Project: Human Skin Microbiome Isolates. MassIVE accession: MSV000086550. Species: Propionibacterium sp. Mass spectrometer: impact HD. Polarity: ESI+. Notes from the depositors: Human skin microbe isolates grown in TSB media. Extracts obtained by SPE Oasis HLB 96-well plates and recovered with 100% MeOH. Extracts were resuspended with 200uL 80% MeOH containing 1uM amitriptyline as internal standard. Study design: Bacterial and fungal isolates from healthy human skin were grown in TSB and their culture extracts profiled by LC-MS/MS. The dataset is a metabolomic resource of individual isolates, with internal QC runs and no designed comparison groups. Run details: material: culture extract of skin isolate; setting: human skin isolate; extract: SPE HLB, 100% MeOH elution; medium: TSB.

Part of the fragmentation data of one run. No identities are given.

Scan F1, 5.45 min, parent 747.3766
[115.059, 35]
[211.058, 43]
[489.329, 37]
[534.290, 45]
[536.291, 35]
[537.301, 44]
[691.309, 39]
[747.377, 999]

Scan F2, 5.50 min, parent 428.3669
[81.036, 21]
[83.053, 13]
[95.054, 45]
[98.072, 13]
[99.014, 15]
[109.071, 28]
[123.089, 18]
[133.076, 18]
[309.266, 999]
[310.270, 221]
[311.277, 41]
[428.368, 80]

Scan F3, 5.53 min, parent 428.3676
[95.055, 26]
[109.070, 33]
[111.051, 21]
[121.073, 40]
[309.266, 999]
[310.269, 273]
[311.282, 28]
[428.370, 99]

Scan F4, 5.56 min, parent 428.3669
[309.267, 999]
[310.271, 157]
[311.282, 58]
[428.365, 54]

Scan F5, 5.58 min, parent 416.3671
[96.057, 11]
[207.052, 13]
[240.996, 11]
[283.250, 441]
[284.253, 67]
[285.254, 16]
[297.266, 999]
[298.269, 242]
[299.274, 31]
[416.367, 71]

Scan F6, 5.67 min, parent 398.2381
[283.245, 57]
[396.164, 69]
[398.237, 999]

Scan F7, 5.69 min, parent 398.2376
[167.002, 41]
[283.253, 52]
[311.281, 42]
[398.238, 999]

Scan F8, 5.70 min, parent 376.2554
[86.027, 146]
[95.055, 41]
[117.041, 331]
[119.057, 724]
[120.059, 79]
[129.042, 37]
[130.046, 46]
[130.975, 45]
[131.059, 192]
[143.060, 40]
[145.076, 999]
[146.080, 100]
[157.077, 86]
[159.093, 459]
[160.095, 76]
[171.098, 36]
[185.111, 73]
[376.251, 67]

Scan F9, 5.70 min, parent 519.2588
[128.925, 16]
[132.075, 37]
[251.031, 50]
[307.095, 70]
[308.096, 29]
[363.164, 67]
[364.164, 40]
[438.349, 209]
[439.348, 50]
[517.347, 24]
[519.257, 999]

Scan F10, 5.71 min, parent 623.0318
[125.964, 37]
[269.923, 62]
[274.917, 40]
[287.934, 48]
[289.931, 74]
[290.915, 57]
[291.926, 37]
[309.938, 37]
[311.936, 39]
[329.946, 52]
[331.943, 139]
[333.938, 38]
[349.956, 34]
[351.951, 112]
[352.933, 35]
[353.946, 49]
[373.956, 34]
[391.967, 35]
[393.963, 252]
[395.960, 55]
[411.974, 32]
[413.969, 140]
[415.966, 157]
[455.982, 210]
[457.978, 59]
[475.989, 225]
[477.985, 412]
[478.980, 33]
[540.003, 999]
[541.007, 89]
[558.015, 332]
[559.018, 33]
[620.444, 34]
[623.031, 776]

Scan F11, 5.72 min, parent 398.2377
[95.054, 46]
[157.077, 57]
[398.238, 999]

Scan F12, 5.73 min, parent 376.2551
[86.028, 121]
[117.041, 198]
[119.058, 773]
[120.063, 71]
[130.973, 51]
[131.058, 259]
[132.063, 70]
[133.074, 53]
[145.075, 999]
[146.079, 199]
[159.093, 476]
[160.096, 49]
[185.110, 77]
[204.156, 54]

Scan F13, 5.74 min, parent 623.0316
[125.964, 49]
[204.955, 36]
[247.917, 35]
[248.965, 33]
[269.922, 50]
[287.933, 55]
[289.929, 100]
[290.914, 51]
[291.924, 46]
[309.939, 43]
[311.937, 34]
[329.948, 43]
[331.943, 168]
[333.940, 53]
[351.950, 110]
[353.947, 59]
[371.960, 33]
[373.956, 48]
[393.963, 304]
[395.960, 46]
[413.970, 156]
[415.965, 141]
[416.955, 33]
[455.983, 218]
[457.976, 65]
[475.989, 252]
[477.985, 409]
[478.984, 45]
[540.003, 999]
[541.006, 95]
[558.015, 340]
[620.440, 37]
[623.032, 735]

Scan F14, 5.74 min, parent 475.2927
[147.089, 18]
[174.994, 14]
[251.031, 999]
[252.034, 171]
[269.044, 32]
[270.054, 11]
[307.097, 875]
[308.100, 190]
[309.104, 14]
[311.281, 47]
[363.162, 633]
[364.166, 198]
[365.168, 36]
[381.175, 22]
[419.226, 32]

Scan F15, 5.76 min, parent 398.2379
[283.245, 315]
[297.264, 255]
[398.238, 999]

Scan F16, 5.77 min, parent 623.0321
[125.964, 43]
[269.923, 50]
[287.934, 34]
[289.931, 68]
[290.913, 48]
[291.925, 38]
[311.935, 32]
[329.945, 41]
[331.942, 128]
[333.939, 33]
[351.949, 102]
[353.945, 46]
[373.955, 39]
[393.962, 210]
[395.960, 43]
[413.970, 135]
[415.966, 131]
[455.983, 181]
[457.977, 56]
[475.990, 221]
[477.985, 358]
[478.982, 38]
[540.003, 999]
[541.004, 84]
[558.014, 300]
[602.019, 32]
[623.032, 768]

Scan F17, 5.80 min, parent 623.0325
[245.921, 38]
[269.922, 42]
[274.917, 36]
[287.934, 51]
[289.931, 90]
[290.915, 46]
[291.926, 40]
[311.936, 40]
[329.948, 42]
[331.943, 151]
[333.940, 46]
[351.951, 103]
[353.946, 47]
[373.956, 40]
[391.965, 44]
[393.963, 272]
[395.958, 42]
[411.973, 38]
[413.970, 174]
[415.966, 116]
[455.982, 205]
[457.976, 64]
[475.990, 231]
[477.985, 412]
[540.004, 999]
[541.006, 99]
[558.016, 334]
[623.032, 815]

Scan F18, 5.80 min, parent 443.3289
[155.054, 43]
[309.268, 123]
[443.329, 999]

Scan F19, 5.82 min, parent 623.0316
[287.934, 39]
[289.931, 72]
[290.915, 43]
[311.935, 41]
[331.944, 117]
[333.937, 49]
[351.950, 97]
[353.947, 44]
[373.956, 48]
[393.964, 257]
[395.960, 47]
[413.971, 152]
[415.966, 153]
[455.983, 218]
[457.977, 70]
[475.989, 222]
[477.984, 407]
[478.982, 47]
[540.004, 999]
[541.005, 99]
[558.015, 367]
[623.032, 825]

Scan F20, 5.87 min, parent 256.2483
[88.044, 111]
[102.064, 52]
[116.078, 70]
[130.974, 66]
[186.164, 45]
[256.248, 999]

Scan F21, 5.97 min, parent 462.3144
[350.186, 151]
[351.186, 59]
[373.299, 54]
[459.349, 77]
[462.314, 999]

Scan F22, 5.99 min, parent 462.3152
[350.184, 59]
[403.306, 63]
[459.350, 111]
[462.312, 999]

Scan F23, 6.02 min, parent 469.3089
[95.055, 69]
[183.127, 52]
[311.286, 72]
[467.237, 48]
[469.307, 999]

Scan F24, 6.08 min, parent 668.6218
[283.251, 664]
[284.256, 139]
[285.259, 47]
[309.269, 85]
[311.281, 999]
[312.286, 243]
[313.289, 50]
[668.620, 273]

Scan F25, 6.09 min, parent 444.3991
[311.282, 999]
[312.286, 313]
[313.286, 23]
[325.297, 164]
[326.302, 40]
[444.402, 59]

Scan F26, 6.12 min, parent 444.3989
[95.056, 14]
[123.055, 14]
[156.974, 15]
[183.126, 18]
[311.282, 999]
[312.286, 307]
[313.284, 42]
[325.297, 58]
[444.399, 107]

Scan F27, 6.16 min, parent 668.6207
[283.249, 992]
[284.253, 164]
[309.270, 48]
[311.282, 999]
[312.285, 228]
[622.038, 66]
[668.624, 255]

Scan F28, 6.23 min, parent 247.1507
[83.027, 38]
[98.023, 46]
[120.052, 161]
[124.059, 999]
[125.060, 53]
[148.063, 247]
[154.053, 52]
[165.092, 103]

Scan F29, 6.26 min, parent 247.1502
[83.028, 55]
[107.030, 97]
[120.053, 210]
[124.059, 999]
[148.061, 231]
[154.048, 92]
[165.088, 91]

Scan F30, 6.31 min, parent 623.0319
[125.964, 38]
[269.923, 55]
[287.934, 39]
[289.931, 80]
[290.913, 42]
[291.926, 52]
[311.935, 35]
[329.948, 64]
[331.944, 127]
[333.939, 52]
[351.949, 95]
[352.936, 34]
[353.947, 40]
[373.957, 50]
[393.963, 260]
[395.960, 45]
[413.971, 163]
[415.965, 145]
[416.950, 34]
[455.981, 221]
[457.977, 79]
[475.989, 229]
[477.984, 428]
[478.986, 40]
[494.000, 38]
[540.003, 999]
[541.004, 105]
[558.015, 349]
[559.021, 39]
[623.031, 768]

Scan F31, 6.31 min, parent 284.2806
[79.020, 54]
[88.044, 136]
[95.055, 116]
[102.061, 82]
[111.049, 43]
[130.095, 42]
[186.164, 45]
[284.280, 999]

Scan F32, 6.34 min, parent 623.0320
[125.964, 55]
[247.918, 38]
[269.922, 56]
[287.935, 43]
[289.929, 83]
[290.914, 37]
[309.940, 38]
[329.945, 62]
[331.944, 132]
[333.939, 43]
[349.952, 36]
[351.949, 82]
[352.934, 35]
[353.945, 54]
[373.956, 48]
[393.963, 261]
[395.959, 44]
[411.975, 34]
[413.971, 180]
[415.965, 159]
[455.982, 245]
[457.980, 64]
[475.991, 255]
[477.985, 394]
[478.985, 40]
[540.004, 999]
[541.006, 96]
[558.015, 368]
[623.031, 804]

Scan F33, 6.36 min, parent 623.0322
[125.965, 47]
[204.954, 34]
[245.921, 37]
[269.921, 41]
[287.934, 40]
[289.930, 69]
[290.914, 47]
[309.939, 41]
[311.934, 56]
[329.951, 44]
[331.943, 123]
[351.950, 109]
[352.935, 44]
[353.948, 49]
[373.955, 46]
[393.963, 251]
[413.969, 164]
[415.966, 116]
[455.982, 190]
[457.979, 60]
[475.989, 236]
[477.984, 358]
[478.982, 38]
[540.005, 999]
[541.006, 85]
[558.015, 322]
[623.031, 786]

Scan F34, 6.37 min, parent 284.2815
[69.037, 43]
[88.043, 81]
[102.061, 211]
[107.054, 61]
[116.078, 145]
[284.281, 999]

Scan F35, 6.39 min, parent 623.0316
[125.964, 49]
[247.914, 33]
[269.923, 48]
[274.918, 38]
[287.934, 34]
[289.931, 72]
[290.914, 40]
[291.926, 40]
[309.941, 33]
[311.938, 39]
[329.946, 39]
[331.944, 125]
[333.940, 56]
[351.951, 127]
[353.945, 46]
[371.960, 37]
[373.957, 39]
[391.970, 33]
[393.963, 254]
[395.958, 46]
[413.970, 177]
[415.967, 154]
[416.954, 33]
[455.983, 206]
[457.978, 63]
[475.989, 225]
[477.985, 393]
[478.986, 38]
[494.002, 34]
[540.003, 999]
[541.006, 78]
[558.015, 374]
[559.017, 40]
[623.032, 741]

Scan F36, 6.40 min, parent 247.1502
[83.024, 36]
[98.028, 53]
[103.021, 36]
[107.031, 92]
[120.053, 163]
[124.059, 999]
[125.063, 88]
[148.062, 243]
[154.051, 99]
[165.091, 104]

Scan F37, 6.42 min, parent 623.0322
[125.963, 43]
[204.955, 35]
[267.928, 35]
[269.923, 39]
[287.934, 40]
[289.931, 84]
[290.914, 61]
[311.935, 39]
[329.948, 44]
[331.943, 146]
[333.939, 50]
[349.956, 43]
[351.950, 100]
[352.934, 47]
[353.945, 63]
[371.960, 35]
[373.954, 66]
[391.969, 36]
[393.964, 241]
[395.958, 49]
[413.970, 149]
[415.965, 142]
[455.982, 230]
[457.977, 64]
[475.989, 232]
[477.984, 386]
[478.982, 38]
[540.004, 999]
[541.006, 100]
[558.015, 361]
[623.032, 741]

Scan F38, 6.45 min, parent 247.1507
[83.030, 45]
[98.029, 39]
[107.030, 97]
[120.051, 102]
[121.056, 33]
[124.059, 999]
[125.058, 42]
[148.062, 321]
[154.048, 53]

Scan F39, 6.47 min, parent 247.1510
[83.027, 72]
[98.029, 40]
[107.031, 50]
[119.059, 31]
[120.054, 82]
[124.059, 999]
[125.063, 128]
[148.063, 270]
[154.050, 105]
[165.092, 72]
[189.092, 40]

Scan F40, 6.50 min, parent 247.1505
[83.029, 58]
[98.028, 29]
[107.030, 39]
[120.052, 58]
[124.059, 999]
[125.061, 52]
[148.064, 161]
[154.048, 111]
[165.091, 87]
[172.087, 29]
[189.094, 40]
